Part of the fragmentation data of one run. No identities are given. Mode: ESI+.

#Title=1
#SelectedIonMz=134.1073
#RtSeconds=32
        m/z intensità %
    86.0965          45
    87.0998         100
   122.0233           2
   132.1008           4
   134.1062          11
END

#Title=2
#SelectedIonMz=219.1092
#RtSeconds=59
        m/z intensità %
    88.0361          28
   115.0073          17
   132.1017          55
   140.9814          15
   155.0794          13
   172.1301          24
   175.1243          17
   176.1247          15
   191.0562          20
   202.1087          18
   205.9823          20
   214.9235          15
   216.9921          20
   217.1046         100
END

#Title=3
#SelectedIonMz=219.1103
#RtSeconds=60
        m/z intensità %
    86.0952          11
   116.0333          10
   125.0696          13
   132.1019          50
   133.0182          10
   145.0784          13
   167.0681          12
   173.1291          15
   176.9860          19
   181.0498          10
   184.0953           9
   217.0692          10
   217.1059         100
   219.1135          35
END

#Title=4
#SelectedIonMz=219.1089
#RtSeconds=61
        m/z intensità %
   103.0762           6
   114.9714           9
   132.1015          15
   144.0894           8
   166.9893           5
   173.1289          15
   184.0976          21
   205.9356           8
   217.1052         100
   219.1087          88
END

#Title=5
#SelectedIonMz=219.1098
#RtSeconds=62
        m/z intensità %
    90.0540           8
    98.0945           6
   132.1022           4
   149.0832           5
   161.0144           6
   167.0509           7
   172.9496           4
   173.0589           6
   173.0982           7
   176.9310           6
   195.0554           5
   217.0634           4
   217.1034         100
   219.1098          81
END

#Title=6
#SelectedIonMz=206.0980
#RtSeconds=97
        m/z intensità %
   118.0662          16
   130.0609           4
   132.0788           5
   142.0658           6
   142.9973           3
   143.0728           9
   146.0583          35
   159.0905           7
   160.0766           3
   161.0746           3
   170.0625           5
   188.0701         100
   189.0717          24
   200.9939           4
END

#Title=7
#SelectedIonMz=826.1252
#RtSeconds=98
        m/z intensità %
   146.0629           8
   188.0701          29
   189.0683          12
   205.0985          25
   287.9608          11
   393.9689           7
   414.9264          10
   428.1666          11
   478.9090           8
   540.0081          13
   558.0212          11
   599.7925           9
   622.0275         100
   685.9002          11
END

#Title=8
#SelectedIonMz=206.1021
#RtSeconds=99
        m/z intensità %
   117.0677           3
   118.0664          12
   118.9426           3
   132.0797           7
   142.0665           5
   143.0731           3
   144.0841           7
   146.0601          59
   147.0609           8
   159.0894          10
   170.0611          10
   182.1225           3
   188.0699         100
   189.0718          14
END

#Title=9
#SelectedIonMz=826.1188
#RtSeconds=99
        m/z intensità %
   159.0943           9
   188.0713          35
   205.1013          16
   206.1058          10
   455.9792          13
   475.9839          11
   478.0007           9
   501.4680          10
   540.0004           9
   622.0295         100
   623.0223          34
   644.2366          12
   656.8277          11
   661.0709          11
END

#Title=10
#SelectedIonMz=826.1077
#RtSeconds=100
        m/z intensità %
   146.0606           8
   160.0959           7
   188.0706          36
   205.0955          60
   289.9362           7
   391.9816           7
   540.0013          20
   558.0190          12
   594.0397           9
   622.0309         100
   623.0323          37
   635.5974          11
   645.3295           8
   676.8177           8
END

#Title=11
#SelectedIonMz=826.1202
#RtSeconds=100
        m/z intensità %
   146.0605          11
   188.0697          13
   189.0772           9
   205.0985          40
   206.1015           8
   249.0652          10
   477.9923          11
   544.1614           8
   622.0256         100
   622.9716          10
   623.0270          12
   624.0388          14
   628.0445           8
   713.9911           8
END

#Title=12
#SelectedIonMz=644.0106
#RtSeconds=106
        m/z intensità %
   254.9298           7
   274.9738           7
   277.0224           7
   286.9577           7
   373.8101           7
   385.9868           7
   431.1595           6
   441.9577          12
   545.2437           8
   583.2457           7
   602.0251           7
   641.0031           9
   642.2339          10
   644.0092         100
END

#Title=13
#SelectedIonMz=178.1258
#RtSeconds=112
        m/z intensità %
    91.0547          22
   118.0847           5
   119.0476          29
   120.0520           7
   136.0741           5
   154.9397           7
   178.1228         100
END

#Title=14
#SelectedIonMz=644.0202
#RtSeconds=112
        m/z intensità %
   192.2125          47
   244.9248          56
   245.9462          44
   269.0282          35
   460.8871          39
   469.0751          42
   470.8655          42
   524.9373          42
   533.3267          40
   581.8937          47
   602.0282          37
   603.9790          53
   641.0031         100
   642.2424          53
END

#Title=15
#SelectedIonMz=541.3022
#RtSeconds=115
        m/z intensità %
   102.0561           9
   155.0838           9
   167.1145           8
   171.1109          20
   199.1097          17
   208.0842          10
   296.1603          22
   343.2001          15
   367.2365          14
   440.2485          22
   441.2545          13
   481.1280           8
   539.3052          11
   541.2971         100
END

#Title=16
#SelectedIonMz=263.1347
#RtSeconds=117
        m/z intensità %
    84.0437           6
    86.0919           3
    87.0428           2
    87.1002           3
   150.0606           3
   173.0465           3
   237.0444           2
   239.8904           2
   247.0835           3
   261.0423           2
   261.0870           3
   261.1309         100
   263.1348          26
END

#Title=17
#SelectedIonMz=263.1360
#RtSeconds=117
        m/z intensità %
    86.0950           3
   200.0893           2
   261.1303         100
   263.1357          30
END

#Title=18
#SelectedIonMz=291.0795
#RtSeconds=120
        m/z intensità %
   132.1029           6
   176.2060           5
   192.9116           5
   195.0509          11
   207.0824           6
   222.0141           8
   231.0867           5
   233.0643           5
   249.0440           8
   251.9937           5
   259.0217           6
   289.0558           6
   289.0884         100
   289.1709           5
END

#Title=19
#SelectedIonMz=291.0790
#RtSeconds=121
        m/z intensità %
   157.1085           7
   159.0291           8
   177.0430          10
   179.0036          11
   195.0531          10
   202.0880           6
   221.0612           6
   231.0879          18
   247.0889           7
   248.0293           6
   284.0565           6
   289.0901         100
   289.2184           5
   291.0824          85
END

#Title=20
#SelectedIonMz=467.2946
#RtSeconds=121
        m/z intensità %
    86.0975          10
   116.0707          33
   189.0406           3
   216.1849           3
   227.1464           3
   229.1546         100
   230.1605          13
   231.1679           4
   287.1291           3
   293.0656           2
   309.0805           3
   400.8939           2
   447.1943           3
   450.2107           2
END

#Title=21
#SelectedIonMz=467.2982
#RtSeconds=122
        m/z intensità %
    87.0989           5
   116.0411           5
   116.0706          13
   157.0982           5
   179.0397           4
   189.0886           4
   229.1551         100
   230.1568          28
   277.0908           5
   376.1754           7
   409.0237           6
   423.6789           5
   450.2097           5
   465.2238           5
END

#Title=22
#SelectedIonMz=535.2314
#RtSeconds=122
        m/z intensità %
   102.0502           8
   110.0909           7
   113.0725           6
   115.0506           6
   179.0834           6
   229.1030           6
   261.1332          28
   291.0781           7
   297.0905         100
   298.0896          11
   371.1170           6
   373.9845           8
   434.1201           8
   502.1350           9
END

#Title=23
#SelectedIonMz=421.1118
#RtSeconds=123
        m/z intensità %
    85.0284          11
   119.0075           8
   185.0545           7
   189.0883           8
   195.0615           7
   197.1189           7
   256.0771           9
   288.1337          10
   327.1391           7
   331.2171          11
   357.0596           7
   375.2105           8
   399.0145           8
   421.1097         100
END

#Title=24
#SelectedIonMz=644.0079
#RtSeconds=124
        m/z intensità %
    86.0985           8
   176.1214           9
   179.0436           8
   372.1122          10
   375.4476           9
   417.2209          10
   549.0217           8
   572.9399          10
   574.0841          11
   579.4012          13
   627.1858           8
   641.4881           9
   642.2984          11
   644.0096         100
END

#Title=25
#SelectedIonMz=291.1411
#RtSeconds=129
        m/z intensità %
    86.0956           8
    89.0560           9
   110.0692           8
   140.0744          10
   156.0845          10
   212.1364           8
   227.1004           8
   231.1057          10
   237.1496           8
   259.1176          16
   261.1298          10
   280.0272           8
   289.2139          11
   291.1417         100
END

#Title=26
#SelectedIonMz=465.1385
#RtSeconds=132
        m/z intensità %
    89.0611           7
   113.0558           5
   119.0843           5
   174.0508           6
   184.0995           7
   187.0797           7
   210.7775           6
   219.1073           9
   283.1613           6
   305.1614           6
   326.0109           5
   462.2555           6
   463.2815           6
   465.1360         100
END

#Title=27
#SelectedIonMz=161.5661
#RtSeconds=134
        m/z intensità %
   100.0287          17
   113.0368          20
   117.0375          35
   120.9441          12
   122.0392          20
   124.9964          27
   126.0441          90
   137.0129          16
   139.0524         100
   139.1647          24
   141.0493          15
   143.0020          17
   145.0194          42
   148.0563          47
END

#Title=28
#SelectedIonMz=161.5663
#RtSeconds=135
        m/z intensità %
    82.0175           6
    97.9931           7
   100.9910          21
   104.0314           9
   113.0331          15
   126.0443          71
   128.0428          10
   135.0495          35
   137.0129          18
   139.0539          86
   143.0701           7
   145.0217          27
   148.0571         100
   150.0542           7
END

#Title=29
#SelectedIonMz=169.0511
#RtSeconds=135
        m/z intensità %
    90.9479          13
    94.9666          12
   112.9519          12
   113.0354          15
   116.9653          12
   118.0411          15
   125.0281          12
   139.0506          43
   141.0482          18
   146.0441          32
   147.0340          30
   148.0594          28
   150.9854          12
   169.0515         100
END

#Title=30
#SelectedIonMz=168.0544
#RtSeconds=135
        m/z intensità %
   104.0297           4
   121.0254           6
   126.0432          16
   132.0304           4
   133.0314           6
   139.0506          14
   146.0419           5
   147.0376           4
   148.0564          14
   155.0561           6
   158.0066           4
   160.0389           5
   162.0034           3
   168.0543         100
END

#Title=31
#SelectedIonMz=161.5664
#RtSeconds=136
        m/z intensità %
   100.0266          10
   113.0359          12
   119.0013           6
   124.9876          16
   126.0456         100
   135.0494          15
   139.0246           7
   139.0513          90
   143.0110           5
   145.0193          42
   148.0592          51
   157.0205           9
END

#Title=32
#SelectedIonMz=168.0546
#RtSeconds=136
        m/z intensità %
    84.9590           4
    99.0478           2
   104.0324           2
   116.9615           2
   117.0412           2
   124.9953           2
   126.0441           4
   135.0478           3
   139.0519          13
   145.0210           6
   148.0566          13
   155.0476           2
   160.9912           1
   168.0539         100
END

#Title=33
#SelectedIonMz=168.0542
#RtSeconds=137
        m/z intensità %
    91.0481           3
   100.9903           6
   116.9685           3
   117.0399           3
   126.0445          15
   132.0390           4
   132.9853           3
   138.0327           3
   139.0527          12
   146.0415           6
   148.0587          18
   154.0394           3
   155.0497           7
   168.0554         100
END

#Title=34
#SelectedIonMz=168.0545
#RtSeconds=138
        m/z intensità %
    84.9597           8
   126.0457          22
   128.0386           5
   133.0337           4
   139.0498          16
   146.0222           3
   148.0566          13
   148.9708           3
   149.0611           5
   168.0538         100
END

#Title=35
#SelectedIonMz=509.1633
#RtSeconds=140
        m/z intensità %
   120.0833           6
   133.0876          12
   171.0554           7
   177.0519           7
   179.0108           6
   209.0860           6
   307.1273           7
   326.1302           6
   327.1987           7
   341.6765           6
   429.1560           6
   489.1998           7
   506.2805           6
   509.1643         100
END

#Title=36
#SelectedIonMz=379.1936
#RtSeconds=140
        m/z intensità %
   118.0862          10
   120.0819          11
   171.1093           8
   175.1169          10
   236.0652          14
   259.1147           8
   285.1279           9
   293.0757           9
   299.1633          10
   303.1543          11
   313.1989          13
   361.1457          12
   377.1999          29
   379.1923         100
END

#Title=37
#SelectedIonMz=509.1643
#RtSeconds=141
        m/z intensità %
   182.0896           5
   195.0563           5
   208.1489           4
   237.1008           4
   269.0231           4
   299.0894           4
   310.1730           7
   313.0591           7
   327.2009           8
   427.2947           6
   489.1743           4
   495.2275           4
   507.2579           4
   509.1635         100
END

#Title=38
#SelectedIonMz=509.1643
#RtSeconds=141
        m/z intensità %
   136.0846           4
   204.8280           5
   279.1419           4
   283.0608           5
   284.0906           5
   327.1986          10
   349.1859           7
   371.0247           5
   392.1782           5
   409.2222           5
   439.1686           4
   501.7422           5
   507.2072           8
   509.1664         100
END

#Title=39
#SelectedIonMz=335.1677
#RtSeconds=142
        m/z intensità %
   131.0883          11
   133.1042           9
   135.0467          11
   172.0686          13
   176.0715           8
   183.0524           9
   192.1915           9
   205.0910           8
   239.1450           8
   277.1021           8
   287.9751           9
   304.1418           8
   333.1226          17
   335.1682         100
END

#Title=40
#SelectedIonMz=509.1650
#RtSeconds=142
        m/z intensità %
   177.1127           5
   191.0902          10
   192.0801           5
   207.0112           5
   229.1277           5
   249.1270           7
   278.1400           6
   283.9926           6
   300.1605           5
   300.9370           6
   309.1220           5
   384.0040           7
   395.2148           7
   509.1638         100
END

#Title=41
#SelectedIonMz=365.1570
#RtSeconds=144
        m/z intensità %
    86.0958           1
   171.1380           1
   177.0325           1
   218.1373           1
   251.0806           1
   252.0863           1
   277.0895           1
   305.1494           1
   306.1582           1
   321.1287           2
   329.1532           1
   346.1747           1
   363.1627          12
   365.1573         100
END

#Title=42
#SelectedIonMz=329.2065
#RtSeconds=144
        m/z intensità %
    89.0596          97
    90.0625           7
   133.0856         100
   134.0891          11
   177.1120          42
   178.1149           5
   195.1216           2
   221.1377           8
   239.1484           7
   265.1647           3
   283.1741           8
   327.2018          91
   329.2065           3
END

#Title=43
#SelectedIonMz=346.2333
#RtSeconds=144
        m/z intensità %
    89.0596          51
    90.0629           2
   133.0857          47
   134.0895           4
   177.1119          18
   178.1153           2
   183.0783           4
   221.1382           5
   239.1487           3
   283.1749           4
   327.2011         100
   328.2044          29
   329.2064           6
   344.2273           6
END

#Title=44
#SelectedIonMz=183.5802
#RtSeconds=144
        m/z intensità %
    97.9698           4
   100.9889           7
   113.0351           5
   115.9807           4
   126.0455          23
   139.0529          36
   145.0179          20
   148.0575          18
   159.9672           7
   161.0167           5
   161.0644         100
   163.0292          14
   165.0652           4
   181.0408          22
END

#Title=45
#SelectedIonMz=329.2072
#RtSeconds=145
        m/z intensità %
    87.0443           2
    89.0596          92
    90.0629           5
   107.0700           3
   133.0858         100
   134.0889           9
   177.1121          43
   178.1152           5
   195.1227           3
   221.1387           8
   239.1487           7
   283.1746           8
   327.2015          99
   329.2071           4
END

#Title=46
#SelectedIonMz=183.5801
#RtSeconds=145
        m/z intensità %
   100.9911          16
   116.0690           4
   119.0015           7
   126.0441          26
   135.0481          13
   139.0518          21
   140.0665           4
   145.0190          18
   146.0180           6
   148.0558          19
   161.0650         100
   162.0701           5
   163.0281          33
   181.0390          23
END

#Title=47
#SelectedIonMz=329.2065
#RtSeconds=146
        m/z intensità %
    87.0438           2
    89.0595          90
    90.0633           5
   107.0698           2
   133.0859         100
   134.0894           9
   177.1123          40
   178.1156           6
   221.1388           9
   239.1489           7
   283.1757           7
   327.2013          96
   329.2079           4
END

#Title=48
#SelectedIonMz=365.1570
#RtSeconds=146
        m/z intensità %
   305.1579          13
   363.1624         100
   365.1588          15
END

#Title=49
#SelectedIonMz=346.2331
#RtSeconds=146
        m/z intensità %
    89.0595          44
    90.0628           3
   133.0857          44
   134.0890           4
   177.1119          18
   178.1148           2
   183.0776           4
   221.1378           5
   239.1483           3
   283.1746           4
   327.2014         100
   328.2043          32
   329.2070           6
   344.2288           5
END

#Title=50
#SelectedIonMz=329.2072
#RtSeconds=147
        m/z intensità %
    87.0443           3
    89.0595          98
    90.0631           7
   107.0718           3
   131.0718           3
   133.0859         100
   134.0884          14
   177.1120          39
   178.1153           7
   221.1366           9
   239.1485          10
   283.1736           7
   327.2008          94
   329.2060           3
END

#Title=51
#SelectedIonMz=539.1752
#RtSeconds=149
        m/z intensità %
   125.0008           3
   142.9370           3
   184.1547           3
   199.0904           3
   244.0918           3
   376.1226           3
   419.2282           9
   423.1193           3
   437.2370           5
   438.2415           4
   446.9050           3
   536.1696           3
   537.2005           3
   539.1737         100
END

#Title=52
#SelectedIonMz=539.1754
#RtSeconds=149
        m/z intensità %
   239.0862           2
   265.1130           3
   287.0850           2
   309.1261           2
   419.2242           9
   437.2346           2
   439.2388           3
   459.2094           4
   523.2428           5
   526.2463           2
   536.1784           2
   537.2042           4
   537.2726           2
   539.1744         100
END

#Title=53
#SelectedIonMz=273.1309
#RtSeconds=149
        m/z intensità %
    84.0756           9
   123.1114           9
   130.0673           7
   133.0657           7
   147.1109           8
   151.0256           6
   176.1218           8
   178.0260           7
   190.0546           9
   214.1439           6
   227.0136           6
   237.8868           6
   257.1698          10
   273.1303         100
END

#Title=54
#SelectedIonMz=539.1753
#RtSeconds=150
        m/z intensità %
   132.0417           2
   261.2224           2
   287.1459           2
   309.1378           2
   377.1454           2
   419.2262          14
   420.2414           2
   433.0093           2
   437.2397           5
   438.2532           2
   439.2385           3
   502.2062           2
   537.2821           3
   539.1746         100
END

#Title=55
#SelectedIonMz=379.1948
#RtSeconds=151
        m/z intensità %
   137.0660           5
   185.0918           5
   210.1338           5
   218.8758           6
   231.0524           7
   260.0519           5
   263.1379           5
   326.1052           6
   339.0891           7
   345.1435           6
   364.1625          10
   364.6696           7
   377.1501          30
   379.1977         100
END

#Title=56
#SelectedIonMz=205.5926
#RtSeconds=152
        m/z intensità %
   124.9905           7
   125.0339           6
   126.0481           8
   139.0513          21
   145.0166          14
   148.0534           6
   152.0591           8
   160.0553           9
   161.0647          80
   163.0283          16
   181.0417          12
   183.0780         100
   184.0885           7
   189.0447          13
END

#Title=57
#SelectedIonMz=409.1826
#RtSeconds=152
        m/z intensità %
   227.1056           1
   251.0769           2
   282.0518           1
   349.1824           8
   365.1483           2
   407.1870          47
   409.1849         100
END

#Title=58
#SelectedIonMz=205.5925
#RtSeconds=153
        m/z intensità %
   119.0017           8
   126.0436           7
   137.0133           8
   139.0517          19
   145.0185          33
   148.0580           9
   152.0582          11
   161.0653          68
   162.0630           7
   163.0309          18
   174.0720          11
   181.0387          10
   183.0792         100
   189.0452          18
END

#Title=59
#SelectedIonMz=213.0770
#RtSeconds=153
        m/z intensità %
   138.0330          13
   139.0487           5
   146.0374           5
   147.0404          33
   160.0458          10
   161.0636           6
   174.9965           6
   181.0085           6
   182.0589           7
   183.0769           8
   191.0630          11
   205.0151          12
   206.0222           7
   213.0781         100
END

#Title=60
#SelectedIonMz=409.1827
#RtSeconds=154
        m/z intensità %
   349.1827          12
   407.1891         100
   409.1834          27
END

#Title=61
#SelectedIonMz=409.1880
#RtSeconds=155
        m/z intensità %
   349.1837          12
   350.1869           2
   407.1887         100
   409.1873           8
END

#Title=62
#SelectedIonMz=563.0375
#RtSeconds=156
        m/z intensità %
   137.0628           5
   165.0364           7
   243.1303           5
   293.0159          67
   294.0104          12
   295.0106          13
   311.0246           7
   314.0948           5
   446.2939           6
   481.1735           6
   481.2608         100
   482.2675          17
   525.6622           5
   549.2720          14
END

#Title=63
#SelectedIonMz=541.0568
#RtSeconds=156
        m/z intensità %
   133.0869           3
   156.0119          46
   157.0135           3
   221.1416           4
   230.1127           3
   270.9685           5
   270.9976           5
   271.0316         100
   272.0293           7
   273.0280           5
   417.0248           3
   459.2888          12
   538.2425           7
   539.2250           4
END

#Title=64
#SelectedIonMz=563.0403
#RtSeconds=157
        m/z intensità %
   133.0839          15
   135.0184          11
   172.0636          14
   293.0119         100
   351.8391          10
   397.1523          13
   430.1523          12
   443.1348          15
   481.2602          89
   482.2621          26
   483.2603          15
   506.1936          10
   549.2619          12
   560.2244          13
END

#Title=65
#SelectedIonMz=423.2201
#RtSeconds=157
        m/z intensità %
    86.0986           2
   132.0990           5
   159.0406           2
   195.1173           1
   213.1163           2
   216.0311           2
   241.0816           2
   248.0809           2
   305.1521           2
   326.2023           3
   363.1739           3
   421.1682          67
   421.2414           3
   423.2200         100
END

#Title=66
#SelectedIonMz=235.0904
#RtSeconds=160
        m/z intensità %
   133.0839          11
   138.0345          40
   147.0358          28
   148.0402          13
   158.9735           9
   160.0469          52
   179.0021          20
   182.0603          52
   204.0734          22
   205.0150          26
   207.0134          13
   221.0067           9
   231.0359          15
   235.0900         100
END

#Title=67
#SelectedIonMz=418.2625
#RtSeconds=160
        m/z intensità %
    89.0595         100
    90.0632          23
   131.0701           4
   133.0856          95
   134.0894          38
   135.0905           5
   177.1125          44
   178.1157          24
   221.1386           8
   222.1417          11
   328.2064           5
   372.2292           8
   415.2531          13
   416.2571          82
END

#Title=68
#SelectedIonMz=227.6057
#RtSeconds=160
        m/z intensità %
   139.0494           8
   145.0198          22
   149.0943          10
   161.0639          43
   163.0265          18
   181.0382           9
   183.0786          46
   189.0451          15
   191.1044          10
   205.0911         100
   207.0535          39
   208.0548           9
   209.1197           9
   225.0657          11
END

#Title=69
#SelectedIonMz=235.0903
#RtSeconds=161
        m/z intensità %
   138.0149          11
   139.0518          11
   147.0385          41
   160.0455          25
   161.0619          12
   168.0535          10
   178.9975          10
   182.0589          11
   183.0773          25
   204.0721          15
   205.0154          30
   207.0204          10
   218.9992          10
   235.0898         100
END

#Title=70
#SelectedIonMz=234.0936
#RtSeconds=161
        m/z intensità %
   126.0448           9
   133.0209           7
   138.0323          13
   147.0365          36
   152.0616           7
   155.0487           8
   160.0425           7
   161.0667          28
   174.0736          12
   179.0001          18
   183.0781          15
   205.0138          11
   213.0761          10
   234.0950         100
END

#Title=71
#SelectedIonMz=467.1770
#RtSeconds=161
        m/z intensità %
   207.0528          12
   219.0316           3
   222.0161           3
   251.0793           9
   277.0957           4
   291.1290           3
   337.1031           4
   338.0944           4
   365.1486           4
   381.1244           3
   409.1731           3
   425.1472           4
   465.1976          15
   467.1829         100
END

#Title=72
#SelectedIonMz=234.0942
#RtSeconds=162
        m/z intensità %
   104.0369           8
   125.0368           5
   138.0359           6
   147.0365          11
   160.0461           7
   161.0662          20
   174.0740           7
   175.0018           6
   178.9989           9
   183.0777          20
   204.0745           8
   205.0154           6
   205.0936          26
   234.0923         100
END

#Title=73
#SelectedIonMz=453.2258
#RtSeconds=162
        m/z intensità %
   393.2096          12
   394.2121           3
   451.2152         100
END

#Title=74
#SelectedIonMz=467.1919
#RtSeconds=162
        m/z intensità %
   117.0128           3
   123.0542           4
   207.0563           4
   275.1096           4
   303.0138           4
   320.0571           3
   349.1833           5
   375.4272           4
   407.1855          22
   409.1612           5
   409.1881           3
   424.2173           4
   465.1937          86
   467.1866         100
END

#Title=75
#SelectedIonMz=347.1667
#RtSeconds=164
        m/z intensità %
   100.1023           3
   123.0818           3
   148.1110           3
   159.0326           3
   189.0876           4
   202.9067           4
   205.0916           4
   213.0837           4
   243.1264           4
   329.2062           4
   332.1574           4
   336.0505           4
   345.1582           7
   347.1676         100
END

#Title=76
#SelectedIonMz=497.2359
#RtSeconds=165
        m/z intensità %
    81.0322           1
   227.9071           1
   249.1136           1
   282.1797           1
   300.1029           1
   309.0156           1
   317.1322           1
   330.1146           1
   367.2040           1
   406.1325           1
   425.7031           1
   494.2544           1
   495.2329           3
   497.2353         100
END

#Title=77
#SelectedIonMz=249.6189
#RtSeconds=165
        m/z intensità %
   139.0549          14
   145.0157          17
   161.0650          40
   163.0293          11
   174.0723           9
   181.0356          14
   183.0787          19
   189.0426          17
   196.0860           9
   205.0428           8
   205.0912          44
   207.0545          30
   227.1044         100
   233.0701          24
END

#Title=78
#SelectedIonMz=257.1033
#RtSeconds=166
        m/z intensità %
    89.0595           9
   138.0337          13
   147.0381          84
   148.0393          15
   160.0483          16
   179.0005          18
   180.0048          10
   182.0584          31
   204.0758          17
   205.0151          26
   222.0167          14
   235.0895          19
   249.0446          23
   257.1027         100
END

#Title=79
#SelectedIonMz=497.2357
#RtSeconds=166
        m/z intensità %
   437.2367          11
   495.2404         100
   497.2357          64
END

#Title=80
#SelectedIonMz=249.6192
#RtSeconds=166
        m/z intensità %
   145.0165          16
   161.0653          35
   163.0273          27
   174.0736           8
   181.0392          11
   183.0782          26
   189.0440          23
   196.0867          12
   205.0906          63
   207.0519          36
   208.0576           9
   225.0710           9
   227.1051         100
   233.0701          36
END

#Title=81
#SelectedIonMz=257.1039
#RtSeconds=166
        m/z intensità %
    89.0591          18
   138.0314          28
   146.0414          10
   147.0375          75
   160.0464          30
   174.0683          13
   178.9994          18
   181.0608          11
   182.0599          29
   204.0725          26
   205.0174          20
   235.0923          18
   249.0474          21
   257.1052         100
END

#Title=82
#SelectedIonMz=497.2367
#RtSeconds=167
        m/z intensità %
   437.2368          12
   438.2379           3
   495.2409         100
   497.2390          19
END

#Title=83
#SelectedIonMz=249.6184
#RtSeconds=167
        m/z intensità %
   139.0546           6
   145.0186           9
   161.0634          27
   162.0668           5
   163.0270          16
   174.0729           9
   181.0371          11
   183.0783          32
   189.0416           8
   205.0916          22
   207.0538          33
   227.1058         100
   228.1030           6
   233.0704          26
END

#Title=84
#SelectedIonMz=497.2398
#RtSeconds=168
        m/z intensità %
   437.2360          13
   438.2396           2
   495.2409         100
   497.2403          10
END

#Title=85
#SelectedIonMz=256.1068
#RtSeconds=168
        m/z intensità %
   138.0361          11
   139.0505          11
   146.0415          18
   147.0358          30
   155.0440          11
   159.0477          11
   161.0638          26
   174.0701          29
   183.0788          27
   205.0174          16
   205.0926          29
   227.1073          27
   249.0385          16
   256.1077         100
END

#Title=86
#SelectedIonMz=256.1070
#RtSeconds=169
        m/z intensità %
   118.9748          12
   131.0880          14
   137.9341          12
   148.0549          12
   159.0575          12
   160.9926          11
   163.0651          13
   168.0524          13
   186.1044          10
   191.1413          10
   205.0142          15
   205.0933          23
   227.1019          19
   256.1070         100
END

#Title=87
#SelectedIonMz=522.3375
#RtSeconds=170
        m/z intensità %
    87.0445           3
    89.0598          45
   131.0697           3
   133.0858          48
   134.0886           3
   177.1121          23
   221.1380           7
   265.1635           4
   309.1919           2
   503.3059         100
   504.3098          23
   505.3113           5
   520.3331          91
   522.3382           4
END

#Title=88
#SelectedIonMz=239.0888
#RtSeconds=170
        m/z intensità %
   109.0171           8
   113.9648           5
   122.0297           7
   130.0904           7
   133.0845          11
   147.1173           6
   162.0114           4
   171.0725           8
   193.1125           7
   199.0639           7
   215.0585           9
   215.9141          13
   223.1242           5
   239.0903         100
END

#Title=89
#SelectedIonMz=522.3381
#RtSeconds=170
        m/z intensità %
    89.0597          50
   133.0859          51
   134.0893           3
   177.1121          22
   221.1386           8
   265.1634           4
   271.1309           7
   309.1911           3
   459.2805           3
   503.3064         100
   504.3092          21
   505.3117           5
   520.3330          91
   522.3391           5
END

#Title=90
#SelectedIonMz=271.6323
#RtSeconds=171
        m/z intensità %
   145.0176          20
   161.0667          23
   163.0277          21
   174.0734          12
   183.0783          16
   189.0436          25
   196.0869          22
   205.0903          16
   207.0537          46
   218.0998          11
   227.1051          29
   233.0694          47
   249.1172         100
   251.0788          44
END

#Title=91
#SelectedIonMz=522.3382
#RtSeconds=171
        m/z intensità %
    87.0438           4
    89.0595          53
   133.0858          53
   134.0891           4
   177.1118          23
   221.1382           7
   265.1644           4
   271.1307           9
   459.2801           4
   503.3065         100
   504.3104          23
   505.3123           5
   520.3325          91
   522.3388           5
END

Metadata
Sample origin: Homo sapiens
Acquired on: maXis impact HD
Study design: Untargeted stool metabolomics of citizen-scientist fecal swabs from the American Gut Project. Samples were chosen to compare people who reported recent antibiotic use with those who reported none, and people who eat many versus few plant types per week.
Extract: 90% ethanol-water
Material: stool (fecal swab)
Method: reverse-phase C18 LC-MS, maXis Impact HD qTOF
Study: American Gut Phase 1 - Metabolomics
